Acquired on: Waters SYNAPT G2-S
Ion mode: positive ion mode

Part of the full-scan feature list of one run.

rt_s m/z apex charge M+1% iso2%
888 717.354 5.0e2 - - -
888 761.205 4.9e2 - - -
888 679.332 4.6e2 - - -
888 319.127 5.6e2 - - -
888 730.266 5.5e2 - - -
888 374.335 4.9e2 - - -
888 824.407 4.4e2 - - -
888 324.148 4.9e2 - - -
888 933.444 4.6e2 - - -
888 746.372 5.4e2 - - -
888 767.105 4.3e2 - - -
888 719.322 4.3e2 - - -
889 346.126 8.3e2 - - -
889 517.164 7.8e2 - - -
889 723.351 5.9e2 - - -
889 791.385 5.7e2 - - -
889 799.397 5.6e2 - - -
889 351.150 4.9e2 - - -
889 936.460 4.3e2 - - -
889 180.100 4.3e2 - - -
890 832.214 6.7e2 - - -
890 324.142 5.4e2 - - -
890 777.368 5.0e2 - - -
890 728.353 4.4e2 - - -
890 506.206 6.7e2 - - -
890 785.383 5.4e2 - - -
890 644.264 4.7e2 - - -
890 258.275 4.6e2 - - -
890 981.483 4.3e2 - - -
890 324.151 4.2e2 - - -
891 701.308 4.2e2 - - -
891 750.364 6.8e2 - - -
891 813.397 5.8e2 - - -
891 158.948 4.3e2 - - -
891 745.341 7.5e2 - - -
891 307.124 6.6e2 - - -
891 556.232 5.8e2 - - -
891 887.423 4.8e2 - - -
892 659.236 5.8e2 - - -
892 439.211 4.4e2 - - -
892 760.211 7.7e2 - - -
892 706.345 6.0e2 - - -
892 533.236 5.7e2 - - -
892 621.283 5.6e2 - - -
892 701.302 5.6e2 - - -
892 400.135 5.1e2 - - -
892 604.270 4.8e2 - - -
892 785.330 5.8e2 - - -
892 430.148 4.4e2 - - -
893 741.295 5.0e2 - - -
893 732.367 4.9e2 - - -
893 906.250 4.3e2 - - -
893 576.262 5.1e2 - - -
893 599.226 5.1e2 - - -
893 324.147 4.7e2 - - -
893 480.212 5.3e2 - - -
893 816.376 4.8e2 - - -
893 616.250 4.3e2 - - -
893 730.268 5.6e2 - - -
893 648.286 4.7e2 - - -
894 533.232 4.6e2 - - -
894 745.355 6.7e2 - - -
894 875.428 5.8e2 - - -
894 180.099 5.5e2 - - -
894 319.125 5.2e2 - - -
894 550.248 5.5e2 - - -
894 706.330 5.5e2 - - -
894 741.300 5.0e2 - - -
894 835.223 4.4e2 - - -
894 635.301 6.7e2 - - -
894 670.261 4.8e2 - - -
895 309.004 4.9e2 - - -
895 351.148 4.4e2 - - -
895 414.162 7.8e2 - - -
895 319.128 5.8e2 - - -
895 206.991 5.7e2 - - -
895 435.174 4.1e2 - - -
896 906.251 4.6e2 - - -
896 630.272 7.7e2 - - -
896 832.233 7.4e2 - - -
896 487.501 5.8e2 - - -
896 719.319 4.3e2 - - -
896 391.146 6.3e2 - - -
897 488.202 6.6e2 - - -
897 489.200 4.9e2 - - -
897 280.113 4.7e2 - - -
897 550.243 6.4e2 - - -
897 576.262 5.9e2 - - -
898 621.281 5.2e2 - - -
898 501.187 6.8e2 - - -
898 417.161 6.5e2 - - -
898 751.222 8.5e2 - - -
898 240.229 7.0e2 - - -
898 675.306 5.7e2 - - -
898 374.335 5.4e2 - - -
898 852.426 4.6e2 - - -
898 452.198 4.6e2 - - -
898 329.099 4.4e2 - - -
898 152.068 4.3e2 - - -
899 170.975 7.0e2 - - -
